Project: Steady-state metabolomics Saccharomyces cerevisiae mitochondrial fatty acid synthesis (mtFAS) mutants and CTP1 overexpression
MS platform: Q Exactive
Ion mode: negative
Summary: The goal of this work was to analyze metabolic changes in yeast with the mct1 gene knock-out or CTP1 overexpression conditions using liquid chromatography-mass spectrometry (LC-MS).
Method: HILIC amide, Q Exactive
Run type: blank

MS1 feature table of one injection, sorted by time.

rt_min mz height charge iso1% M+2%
1.78 268.095 2.7e6 - - -
1.78 151.099 2.3e6 - - -
1.78 293.127 2.1e6 - - -
1.78 290.116 1.9e6 - - -
1.78 317.127 1.8e6 - - -
1.78 308.126 1.8e6 - - -
1.78 163.099 1.6e6 - - -
1.78 246.099 1.6e6 - - -
1.78 321.121 1.6e6 - - -
1.78 285.110 1.3e6 - - -
1.78 277.095 1.2e6 - - -
1.78 332.137 1.2e6 - - -
1.78 265.096 1.2e6 - - -
1.78 203.105 1.0e6 - - -
1.78 331.142 1.0e6 - - -
1.78 312.121 9.8e5 - - -
1.78 295.106 9.8e5 - - -
1.78 232.120 9.5e5 - - -
1.78 318.122 9.4e5 - - -
1.78 267.136 9.1e5 - - -
1.78 250.110 8.2e5 - - -
1.78 214.085 7.9e5 - - -
1.78 324.121 7.8e5 - - -
1.79 254.105 1.3e6 - - -
1.79 137.084 1.3e6 - - -
1.79 273.110 8.2e5 - - -
1.79 283.264 3.3e6 1 23 -
1.79 281.248 1.5e6 - - -
1.79 179.094 1.2e6 - - -
1.80 205.160 2.2e6 - - -
1.80 234.100 7.7e5 - - -
1.81 136.892 2.6e6 - - -
1.81 156.032 1.9e6 - - -
1.81 196.885 1.3e6 - - -
1.81 142.016 1.3e6 - - -
1.81 112.986 1.2e6 - - -
1.81 114.010 1.2e6 - - -
1.81 135.971 1.2e6 - - -
1.81 184.027 8.5e5 - - -
1.81 108.034 7.9e5 - - -
1.81 203.069 7.7e5 - - -
1.81 145.016 2.2e6 - - -
1.82 133.016 1.5e6 - - -
1.82 103.018 1.4e6 - - -
1.82 128.013 9.2e5 - - -
1.82 167.144 9.5e5 - - -
1.83 256.236 8.9e5 - - -
1.84 209.083 1.5e6 - - -
1.84 293.116 1.1e6 - - -
1.84 295.142 1.0e6 - - -
1.84 294.147 8.9e5 - - -
1.84 205.110 8.5e5 - - -
1.84 346.153 8.2e5 - - -
1.84 284.090 7.8e5 - - -
1.84 266.116 3.7e6 - - -
1.84 255.233 3.7e6 - - -
1.84 267.100 3.3e6 - - -
1.84 148.063 3.2e6 - - -
1.84 214.110 2.9e6 - - -
1.84 215.105 2.6e6 - - -
1.84 253.121 2.5e6 - - -
1.84 279.111 2.4e6 - - -
1.84 269.116 2.3e6 - - -
1.84 282.111 2.3e6 - - -
1.84 241.121 2.3e6 - - -
1.84 257.116 2.2e6 - - -
1.84 280.131 2.1e6 - - -
1.84 175.099 2.1e6 - - -
1.84 254.116 2.1e6 - - -
1.84 202.110 2.0e6 - - -
1.84 305.127 2.0e6 - - -
1.84 296.126 1.9e6 - - -
1.84 292.132 1.9e6 - - -
1.84 263.105 1.8e6 - - -
1.84 294.111 1.8e6 - - -
1.84 270.111 1.8e6 - - -
1.84 262.084 1.7e6 - - -
1.84 265.121 1.7e6 - - -
1.84 188.083 1.7e6 - - -
1.84 268.132 1.7e6 - - -
1.84 303.111 1.6e6 - - -
1.84 232.084 1.6e6 - - -
1.84 226.085 1.6e6 - - -
1.84 173.058 1.5e6 - - -
1.84 265.084 1.5e6 - - -
1.84 307.142 1.4e6 - - -
1.84 216.053 1.4e6 - - -
1.84 271.095 1.3e6 - - -
1.84 245.115 1.3e6 - - -
1.84 256.095 1.2e6 - - -
1.84 190.110 1.2e6 - - -
1.84 309.122 1.2e6 - - -
1.84 307.106 1.2e6 - - -
1.84 261.089 1.2e6 - - -
1.84 228.101 1.1e6 - - -
1.84 259.095 1.1e6 - - -
1.84 227.094 1.1e6 - - -
1.84 225.078 1.1e6 - - -
1.84 283.131 1.1e6 - - -
1.84 281.127 1.1e6 - - -
1.84 229.121 1.1e6 - - -
1.84 319.106 1.1e6 - - -
1.84 288.100 1.0e6 - - -
1.84 242.116 1.0e6 - - -
1.84 192.078 1.0e6 - - -
1.84 297.110 1.0e6 - - -
1.84 189.090 9.6e5 - - -
1.84 344.137 9.5e5 - - -
1.84 240.108 9.4e5 - - -
1.84 203.105 9.2e5 - - -
1.84 322.142 9.2e5 - - -
1.84 269.079 9.1e5 - - -
1.84 206.068 9.0e5 - - -
1.84 289.095 8.9e5 - - -
1.84 295.106 8.5e5 - - -
1.84 320.126 8.4e5 - - -
1.84 228.053 8.1e5 - - -
1.84 310.142 8.1e5 - - -
1.84 278.080 8.1e5 - - -
1.84 347.137 7.8e5 - - -
1.84 296.090 7.8e5 - - -
1.84 212.077 7.8e5 - - -
1.85 374.245 2.6e6 1 23 -
1.85 134.047 1.4e6 - - -
1.85 284.127 1.4e6 - - -
1.85 223.028 1.3e6 - - -
1.85 253.217 1.2e6 - - -
1.85 213.098 1.0e6 - - -
1.85 232.120 8.2e5 - - -
1.86 139.052 1.7e6 - - -
1.86 227.202 8.2e5 - - -
1.87 263.165 2.9e6 - - -
1.89 106.036 8.3e5 - - -
1.89 112.986 1.4e6 - - -
1.89 106.005 9.1e5 - - -
1.89 90.013 7.9e5 - - -
1.90 249.150 1.3e6 - - -
1.91 101.000 9.0e5 - - -
1.92 103.018 1.0e6 - - -
1.94 292.095 1.3e6 - - -
1.94 219.052 1.0e6 - - -
1.94 265.095 1.0e6 - - -
1.94 203.069 9.7e5 - - -
1.94 108.046 9.3e5 - - -
1.94 273.110 8.5e5 - - -
1.94 145.040 8.0e5 - - -
1.94 218.068 1.7e6 - - -
1.94 280.131 1.6e6 - - -
1.94 296.126 1.4e6 - - -
1.94 246.100 1.3e6 - - -
1.94 285.110 1.2e6 - - -
1.94 134.047 1.0e6 - - -
1.94 308.127 9.7e5 - - -
1.94 190.110 8.5e5 - - -
1.94 318.122 8.4e5 - - -
1.94 159.056 8.0e5 - - -
1.94 289.095 7.9e5 - - -
1.94 136.892 1.9e6 - - -
1.94 152.083 1.0e6 - - -
1.94 131.025 8.4e5 - - -
1.94 221.068 8.3e5 - - -
1.95 137.055 8.9e5 - - -
1.96 103.018 1.4e6 - - -
1.96 118.045 9.1e5 - - -
1.96 147.020 8.8e5 - - -
1.96 93.029 7.9e5 - - -
1.97 106.046 1.7e6 - - -
1.97 152.003 1.4e6 - - -
1.97 123.040 8.1e5 - - -
1.97 96.046 8.0e5 - - -
1.97 103.018 1.6e6 - - -
1.97 147.040 1.4e6 - - -
1.97 170.036 9.8e5 - - -
1.97 157.016 9.8e5 - - -
1.97 162.050 8.7e5 - - -
1.98 161.036 9.0e5 - - -
1.98 106.036 9.3e5 - - -
1.98 161.011 7.7e5 - - -
1.99 97.005 2.3e6 - - -
1.99 136.056 8.4e5 - - -
2.00 135.044 8.2e5 - - -
2.00 151.099 1.7e6 - - -
2.01 242.105 3.9e6 - - -
2.01 305.127 3.9e6 - - -
2.01 230.105 3.8e6 - - -
2.01 257.116 3.8e6 - - -
2.01 269.116 3.8e6 - - -
2.01 226.110 3.8e6 - - -
2.01 267.100 3.8e6 - - -
2.01 253.121 3.7e6 - - -
2.01 250.085 3.7e6 - - -
2.01 238.085 3.7e6 - - -
2.01 293.127 3.5e6 - - -
2.01 291.111 3.5e6 - - -
2.01 215.105 3.4e6 - - -
2.01 191.094 3.3e6 - - -
2.01 282.111 3.3e6 - - -
2.01 276.100 3.2e6 - - -
2.01 254.116 3.2e6 - - -
2.01 280.132 3.1e6 - - -
